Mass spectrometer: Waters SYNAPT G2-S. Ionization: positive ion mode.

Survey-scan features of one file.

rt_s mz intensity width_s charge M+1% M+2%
780 317.088 2.9e2 9 - - -
780 904.707 2.7e2 10 - - -
780 213.113 1.9e2 12 - - -
781 599.632 9.9e2 8 1 36 -
781 838.659 8.7e2 6 1 50 -
781 533.310 8.7e2 18 - - -
781 539.378 6.1e2 21 - - -
781 689.489 5.9e2 13 - - -
781 787.583 5.5e2 7 - - -
781 929.632 5.5e2 10 - - -
781 810.114 4.5e2 6 - - -
781 626.661 4.4e2 12 - - -
781 291.142 3.9e2 8 - - -
781 612.467 3.1e2 8 - - -
781 665.381 2.5e2 5 - - -
781 187.126 2.2e2 15 - - -
782 189.114 3.6e2 27 - - -
782 865.680 3.5e2 14 - - -
782 280.095 3.1e2 9 - - -
782 859.589 2.4e2 6 - - -
783 494.565 1.1e3 4 - - -
783 164.128 5.1e2 5 - - -
783 379.194 5.0e2 41 - - -
783 187.145 4.8e2 13 - - -
783 709.414 3.8e2 20 - - -
783 164.119 2.9e2 7 - - -
783 793.608 2.5e2 6 - - -
783 125.108 2.1e2 4 - - -
784 159.059 1.1e3 5 - - -
784 509.434 9.9e2 3 - - -
784 149.075 7.8e2 12 - - -
784 483.220 6.5e2 6 - - -
784 150.114 6.0e2 7 - - -
784 132.965 5.7e2 7 - - -
784 148.087 4.8e2 24 - - -
784 207.124 4.0e2 5 - - -
784 467.246 2.9e2 12 - - -
785 201.003 1.2e3 5 - - -
785 171.994 9.8e2 7 - - -
785 194.118 7.3e2 9 - - -
785 240.233 7.2e2 18 - - -
785 230.140 5.2e2 8 - - -
785 173.992 4.7e2 5 - - -
785 241.204 3.5e2 4 - - -
786 160.965 1.1e3 10 - - -
786 143.960 7.7e2 4 - - -
786 146.981 6.8e2 12 - - -
786 100.933 6.4e2 4 - - -
786 213.889 5.9e2 4 - - -
786 220.866 5.7e2 7 - - -
786 163.991 5.5e2 4 - - -
786 127.980 3.3e2 7 - - -
786 201.866 3.0e2 7 - - -
786 159.969 2.3e2 7 - - -
787 220.935 1.0e3 7 - - -
787 105.954 8.5e2 8 - - -
787 448.822 8.4e2 3 - - -
787 210.912 7.5e2 6 - - -
787 308.838 7.4e2 6 - - -
787 464.797 6.6e2 7 - - -
787 111.969 6.2e2 12 - - -
787 292.865 5.9e2 7 - - -
787 320.867 4.8e2 9 - - -
787 432.848 4.5e2 6 - - -
787 186.918 3.9e2 5 - - -
787 466.792 3.8e2 4 - - -
787 182.985 3.8e2 9 - - -
787 454.836 1.9e2 8 - - -
788 132.004 1.1e3 17 - - -
788 249.940 8.7e2 7 - - -
788 336.839 6.3e2 6 - - -
788 137.965 5.3e2 9 - - -
788 290.076 5.2e2 7 - - -
788 308.908 5.0e2 9 - - -
788 248.913 4.2e2 5 - - -
788 363.791 3.4e2 9 - - -
788 452.772 2.4e2 7 - - -
789 247.944 1.0e3 10 - - -
789 258.887 8.1e2 13 - - -
789 324.883 6.0e2 9 - - -
789 347.818 5.7e2 13 - - -
789 284.896 4.2e2 7 - - -
789 286.892 3.5e2 8 - - -
789 138.972 3.5e2 6 - - -
790 350.882 4.5e2 6 - - -
790 248.939 3.5e2 11 - - -
792 196.962 8.4e2 9 - - -
792 131.930 4.7e2 19 - - -
792 379.834 4.1e2 7 - - -
792 270.918 3.2e2 7 - - -
793 122.020 2.7e2 8 - - -
794 144.993 5.2e2 22 - - -
794 105.004 3.3e2 18 - - -
794 284.893 3.2e2 12 - - -
795 145.035 7.4e2 17 - - -
795 248.932 7.0e2 16 - - -
795 334.909 6.2e2 9 - - -
795 247.893 5.1e2 23 - - -
795 217.861 4.2e2 15 - - -
796 262.858 6.4e2 20 - - -
796 353.836 2.6e2 12 - - -
797 174.967 4.0e2 25 - - -
799 246.936 8.0e2 23 - - -
799 275.888 4.8e2 12 - - -
799 136.062 3.9e2 19 - - -
799 392.816 3.7e2 14 - - -
799 268.922 3.5e2 12 - - -
799 129.015 2.1e2 21 - - -
800 117.935 6.0e2 19 - - -
800 126.972 5.8e2 35 - - -
800 219.926 3.8e2 45 - - -
800 276.884 2.9e2 11 - - -
801 130.967 5.4e2 32 - - -
801 131.951 4.6e2 6 - - -
801 114.972 4.4e2 23 - - -
801 303.884 3.3e2 22 - - -
801 219.898 3.0e2 13 - - -
801 277.893 2.8e2 6 - - -
801 142.960 2.2e2 6 - - -
802 283.887 3.3e2 22 - - -
802 379.834 3.2e2 7 - - -
802 124.956 2.3e2 25 - - -
803 363.862 6.7e2 22 - - -
803 159.957 6.2e2 33 - - -
803 112.957 5.5e2 28 - - -
803 247.931 5.3e2 17 - - -
803 453.786 2.9e2 9 - - -
803 244.938 2.3e2 4 - - -
803 223.919 1.9e2 39 - - -
803 232.967 1.6e2 8 - - -
804 172.978 3.9e2 12 - - -
804 208.945 3.8e2 5 - - -
804 296.918 3.5e2 8 - - -
804 201.888 3.2e2 26 - - -
804 208.911 2.9e2 11 - - -
804 210.913 2.3e2 13 - - -
804 265.930 2.3e2 12 - - -
805 218.928 4.6e2 15 - - -
805 115.980 3.0e2 7 - - -
805 306.912 2.8e2 10 - - -
805 248.929 2.5e2 9 - - -
805 204.925 2.0e2 20 - - -
806 205.910 5.1e2 24 - - -
806 237.935 5.0e2 32 - - -
806 322.889 4.9e2 18 - - -
806 284.896 4.0e2 19 - - -
806 234.911 3.6e2 10 - - -
806 189.915 2.9e2 17 - - -
806 170.097 2.8e2 12 - - -
806 399.856 2.7e2 44 - - -
806 135.993 2.7e2 9 - - -
806 209.928 2.5e2 13 - - -
806 122.020 2.5e2 11 - - -
806 159.006 2.2e2 7 - - -
806 413.266 2.2e2 17 - - -
806 416.856 2.0e2 10 - - -
808 233.904 1.2e3 36 - - -
808 195.912 9.9e2 37 - - -
808 250.901 2.6e2 8 - - -
808 466.824 2.5e2 19 - - -
809 328.882 4.6e2 8 - - -
809 251.914 4.4e2 19 - - -
809 145.930 3.0e2 13 - - -
809 367.840 2.7e2 13 - - -
809 395.876 2.4e2 15 - - -
809 100.933 1.8e2 24 - - -
809 409.906 1.7e2 21 - - -
810 142.966 4.3e2 31 - - -
810 146.031 3.4e2 33 - - -
810 348.937 3.4e2 16 - - -
810 194.937 2.1e2 19 - - -
810 366.923 2.0e2 9 - - -
811 250.912 3.5e2 17 - - -
811 306.916 2.3e2 6 - - -
811 306.899 2.1e2 22 - - -
811 116.951 1.8e2 21 - - -
812 143.040 9.3e2 49 - - -
812 311.883 3.5e2 28 - - -
812 400.915 2.1e2 25 - - -
812 114.960 1.9e2 11 - - -
813 181.986 6.9e2 11 - - -
813 158.962 4.9e2 37 - - -
813 117.980 3.1e2 18 - - -
813 103.956 2.7e2 14 - - -
813 209.938 2.1e2 17 - - -
813 123.015 1.8e2 14 - - -
813 112.007 1.7e2 10 - - -
814 339.889 2.3e2 31 - - -
814 377.904 2.0e2 11 - - -
814 280.096 2.0e2 12 - - -
814 432.850 1.9e2 9 - - -
816 328.879 4.5e2 37 - - -
816 395.880 3.6e2 28 - - -
816 284.935 2.4e2 19 - - -
816 279.906 2.4e2 7 - - -
816 269.949 2.2e2 14 - - -
816 368.238 1.9e2 48 - - -
816 276.895 1.7e2 7 - - -
817 144.035 8.8e2 36 - - -
817 257.967 3.4e2 14 - - -
817 244.949 2.4e2 22 - - -
817 226.991 2.3e2 14 - - -
817 238.983 2.3e2 20 - - -
817 198.996 2.1e2 11 - - -
817 161.920 2.0e2 29 - - -
817 131.064 1.7e2 24 - - -
818 363.858 2.7e2 12 - - -
818 312.932 2.7e2 57 - - -
818 278.902 2.6e2 10 - - -
818 394.879 2.2e2 6 - - -
818 372.887 2.0e2 13 - - -
818 396.269 2.0e2 11 - - -
818 138.991 1.9e2 13 - - -
818 360.897 1.8e2 5 - - -
818 284.925 1.7e2 9 - - -
819 236.940 2.7e2 41 - - -
819 388.844 2.0e2 19 - - -
821 190.933 3.9e2 27 - - -
821 276.887 2.4e2 10 - - -
821 354.857 2.0e2 10 - - -
821 192.978 2.0e2 11 - - -
821 272.886 2.0e2 23 - - -
821 240.927 1.8e2 27 - - -
822 163.041 3.2e2 24 - - -
822 194.006 3.2e2 31 - - -
822 258.952 2.0e2 27 - - -
822 101.941 1.8e2 20 - - -
823 159.957 4.1e2 16 - - -
823 367.883 3.4e2 30 - - -
823 296.955 2.6e2 13 - - -
823 344.906 2.1e2 8 - - -
823 248.915 1.7e2 13 - - -
824 299.924 5.3e2 55 - - -
824 364.873 3.2e2 7 - - -
824 195.958 2.7e2 10 - - -
824 338.885 2.3e2 14 - - -
824 208.944 1.9e2 19 - - -
824 187.127 1.9e2 36 - - -
824 356.888 1.7e2 12 - - -
824 132.965 1.6e2 20 - - -
825 205.921 1.8e2 8 - - -
826 120.024 6.9e2 80 - - -
826 268.911 5.4e2 40 - - -
826 208.918 1.9e2 25 - - -
826 162.045 1.8e2 16 - - -
826 324.898 1.8e2 7 - - -
827 437.869 5.3e2 35 - - -
827 103.017 3.9e2 33 - - -
827 190.982 2.8e2 19 - - -
827 241.952 2.4e2 7 - - -
827 234.951 2.0e2 21 - - -
827 426.905 1.9e2 24 - - -
828 296.914 2.0e2 13 - - -
828 392.883 1.8e2 5 - - -
828 306.905 1.6e2 14 - - -
829 258.962 3.3e2 18 - - -
829 205.913 2.7e2 12 - - -
829 284.938 2.3e2 12 - - -
829 364.885 1.6e2 7 - - -
830 360.909 2.5e2 9 - - -
830 118.981 1.7e2 8 - - -
831 152.980 4.6e2 33 - - -
831 214.917 2.3e2 8 - - -
831 266.917 1.8e2 7 - - -
833 367.887 3.0e2 5 - - -
833 308.906 2.1e2 6 - - -
834 392.875 2.8e2 15 - - -
834 402.878 1.8e2 16 - - -
835 300.938 3.1e2 20 - - -
835 284.935 2.3e2 8 - - -
835 318.935 1.8e2 9 - - -
836 238.984 2.4e2 19 - - -
836 259.963 2.4e2 14 - - -
837 328.874 3.4e2 9 - - -
837 306.913 3.3e2 11 - - -
837 268.923 2.7e2 11 - - -
837 292.925 2.5e2 7 - - -
837 266.883 2.5e2 9 - - -
837 226.938 2.4e2 43 - - -
837 212.965 2.3e2 17 - - -
837 167.918 2.0e2 9 - - -
837 452.845 2.0e2 15 - - -
837 246.928 1.9e2 8 - - -
837 431.826 1.7e2 9 - - -
837 210.978 1.7e2 15 - - -
837 255.931 1.6e2 11 - - -
838 338.929 5.2e2 7 - - -
838 151.923 2.9e2 30 - - -
838 257.965 2.8e2 13 - - -
838 310.921 2.5e2 8 - - -
838 250.978 2.0e2 42 - - -
839 328.889 3.8e2 6 - - -
839 212.920 2.7e2 70 - - -
839 438.866 2.4e2 10 - - -
839 272.943 2.3e2 9 - - -
839 368.241 2.3e2 15 - - -
839 189.914 1.7e2 26 - - -
839 346.903 1.6e2 15 - - -
840 352.910 3.3e2 11 - - -
840 360.903 2.3e2 11 - - -
840 284.894 2.0e2 30 - - -
841 256.928 3.4e2 13 - - -
841 178.952 2.6e2 34 - - -
841 124.956 1.7e2 10 - - -
842 181.982 4.2e2 15 - - -
842 144.024 2.9e2 13 - - -
842 296.905 2.4e2 22 - - -
842 314.900 1.8e2 27 - - -
843 223.908 3.2e2 11 - - -
843 274.932 2.6e2 27 - - -
843 170.097 2.1e2 13 - - -
843 414.840 2.0e2 5 - - -
843 369.882 1.7e2 9 - - -
845 167.959 4.9e2 23 - - -
845 432.849 3.4e2 5 - - -
845 196.951 2.6e2 25 - - -
845 163.042 2.4e2 22 - - -
845 247.943 2.2e2 9 - - -
845 268.959 2.1e2 11 - - -
846 367.883 2.9e2 15 - - -
846 251.960 2.2e2 16 - - -
846 306.904 2.0e2 13 - - -
846 364.902 1.8e2 7 - - -
846 342.895 1.7e2 18 - - -
847 290.924 3.9e2 20 - - -
847 194.006 3.8e2 17 - - -
848 359.888 4.1e2 6 - - -
848 332.914 2.4e2 13 - - -
848 414.856 1.7e2 13 - - -
849 205.917 2.8e2 7 - - -
849 430.890 2.1e2 9 - - -
849 208.914 2.0e2 8 - - -
849 142.963 1.6e2 10 - - -
850 437.869 5.8e2 35 - - -
850 377.903 3.3e2 34 - - -
850 218.930 2.9e2 40 - - -
850 230.891 2.2e2 9 - - -
850 306.915 2.2e2 8 - - -
850 121.008 2.0e2 17 - - -
850 372.882 1.8e2 21 - - -
850 413.267 1.8e2 17 - - -
850 356.874 1.8e2 14 - - -
851 247.931 2.9e2 34 - - -
851 392.880 2.3e2 23 - - -
852 284.930 2.7e2 4 - - -
852 214.922 2.4e2 5 - - -
852 378.906 2.2e2 12 - - -
852 148.948 1.8e2 11 - - -
853 277.909 3.9e2 6 - - -
853 182.963 2.3e2 14 - - -
853 377.897 2.3e2 16 - - -
853 462.842 2.0e2 7 - - -
853 492.820 1.7e2 33 - - -
854 268.955 3.0e2 4 - - -
854 344.901 2.5e2 9 - - -
854 305.905 1.7e2 20 - - -
854 400.918 1.6e2 7 - - -
855 144.025 2.9e2 30 - - -
855 286.965 2.8e2 23 - - -
855 206.955 2.3e2 13 - - -
855 302.889 2.2e2 6 - - -
855 134.040 2.0e2 9 - - -
855 304.917 1.9e2 8 - - -
855 508.865 1.6e2 10 - - -
858 328.881 3.5e2 8 - - -
858 302.914 2.0e2 8 - - -
858 270.918 1.9e2 20 - - -
859 286.961 2.9e2 11 - - -
859 438.869 2.8e2 23 - - -
859 240.956 2.2e2 13 - - -
859 145.931 2.0e2 11 - - -
859 402.873 1.9e2 26 - - -
859 242.949 1.6e2 8 - - -
860 178.953 3.1e2 10 - - -
860 308.908 2.5e2 9 - - -
860 208.915 2.3e2 33 - - -
860 421.833 2.0e2 23 - - -
860 394.874 1.7e2 13 - - -
861 310.935 7.6e2 32 - - -
861 223.907 2.8e2 14 - - -
861 179.064 2.4e2 7 - - -
861 363.863 1.9e2 21 - - -
861 251.959 1.6e2 9 - - -
862 139.965 2.9e2 8 - - -
862 212.922 2.2e2 12 - - -
862 350.889 2.1e2 6 - - -
862 226.900 1.8e2 5 - - -
862 308.917 1.7e2 21 - - -
863 306.910 2.9e2 10 - - -
863 145.036 2.9e2 8 - - -
863 258.961 2.4e2 6 - - -
863 205.921 2.1e2 15 - - -
863 130.992 2.1e2 22 - - -
863 515.840 1.8e2 8 - - -
863 161.096 1.8e2 52 - - -
863 439.871 1.6e2 15 - - -
864 159.958 3.1e2 7 - - -
864 296.907 2.6e2 10 - - -
864 328.876 2.1e2 12 - - -
864 306.900 1.9e2 11 - - -
